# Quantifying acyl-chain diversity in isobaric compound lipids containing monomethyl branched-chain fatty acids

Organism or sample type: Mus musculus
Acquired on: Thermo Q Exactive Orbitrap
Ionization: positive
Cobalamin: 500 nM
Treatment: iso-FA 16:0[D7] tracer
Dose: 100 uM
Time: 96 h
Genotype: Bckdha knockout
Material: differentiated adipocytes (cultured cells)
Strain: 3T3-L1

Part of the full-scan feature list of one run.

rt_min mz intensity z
25.76 954.8419 3.6e5 -
25.77 946.8786 1.5e6 1
25.77 516.5363 1.0e6 1
25.79 832.7754 3.1e6 1
25.79 885.8019 2.2e6 1
25.79 878.8866 2.0e6 -
25.79 1714.5819 6.8e5 1
25.79 905.9076 5.5e5 -
25.79 815.7479 3.3e5 -
25.80 1716.6761 1.6e6 1
25.80 931.7711 9.1e5 1
25.80 883.7155 7.2e5 -
25.80 589.5183 5.9e5 1
25.80 933.9429 4.4e5 -
25.80 847.8462 4.4e5 -
25.80 761.7717 3.7e5 -
25.82 896.8791 2.8e6 1
25.82 561.5236 2.0e6 1
25.82 451.3606 6.0e5 -
25.82 480.3951 5.7e5 -
25.82 947.9587 5.6e5 -
25.82 551.6116 4.9e5 -
25.82 919.9278 4.7e5 -
25.82 904.9030 4.6e5 -
25.82 534.4512 3.8e5 -
25.82 216.2168 3.8e5 -
25.82 544.5674 3.4e5 -
25.83 563.5029 2.2e6 1
25.83 1688.5648 9.0e5 1
25.83 929.7535 4.9e5 -
25.85 1690.6597 1.3e6 1
25.86 921.8674 1.7e6 1
25.86 905.7545 1.7e6 1
25.86 1662.5483 9.7e5 1
25.86 564.5841 4.8e5 -
25.86 984.8933 4.4e5 1
25.87 859.7873 2.0e6 1
25.87 1664.6438 2.0e6 1
25.87 533.4926 1.6e6 1
25.87 879.8905 1.4e6 -
25.87 843.7310 8.7e5 -
25.87 868.7771 4.3e5 -
25.87 939.8198 3.3e5 -
25.89 852.8728 2.8e6 1
25.89 868.8896 2.8e6 1
25.89 934.8664 2.3e6 1
25.89 1659.6825 7.0e5 1
25.89 842.8073 6.9e5 -
25.89 970.8783 5.2e5 1
25.89 209.7129 4.7e5 -
25.90 537.4874 1.6e6 -
25.90 912.8029 1.2e6 -
25.90 914.8163 9.8e5 -
25.90 884.9201 8.4e5 -
25.90 811.7177 7.6e5 1
25.90 876.8375 5.5e5 -
25.90 1637.5346 4.2e5 -
25.92 880.8313 2.3e6 -
25.92 789.7322 1.7e6 1
25.92 815.7101 1.6e6 1
25.92 1709.6284 1.4e6 1
25.92 880.7720 1.2e6 1
25.92 507.4767 1.1e6 1
25.92 879.7407 1.0e6 -
25.92 538.4903 9.2e5 -
25.92 834.7878 6.4e5 -
25.92 877.8409 5.4e5 -
25.92 923.8756 4.8e5 -
25.92 623.5024 3.7e5 -
25.92 220.9598 3.5e5 -
25.93 883.7547 2.0e6 -
25.93 915.8511 2.0e6 1
25.93 883.7719 1.3e6 -
25.93 1754.6108 7.8e5 1
25.96 925.8917 3.2e6 1
25.96 904.7735 1.9e6 -
25.96 830.8000 1.8e6 -
25.96 1684.6133 1.3e6 -
25.96 867.8214 1.0e6 -
25.96 763.7163 7.5e5 -
25.96 546.3992 5.3e5 -
25.96 785.7004 3.3e5 -
25.97 897.8579 2.4e6 1
25.97 509.4924 2.3e6 1
25.97 1683.6081 6.6e5 -
25.97 820.8466 6.1e5 -
25.97 583.5560 3.6e5 -
25.99 857.7604 3.2e6 1
25.99 878.7587 2.8e6 1
25.99 1728.5927 1.7e6 1
25.99 1697.6279 1.4e6 1
25.99 858.9426 1.2e6 -
26.02 952.8349 1.5e6 1
26.02 840.8075 1.2e6 1
26.02 214.4559 8.0e5 2
26.02 754.7284 5.9e5 -
26.03 792.7064 2.9e6 -
26.03 544.5678 1.2e6 -
26.03 214.7067 4.2e5 -
26.06 1748.5711 1.2e6 -
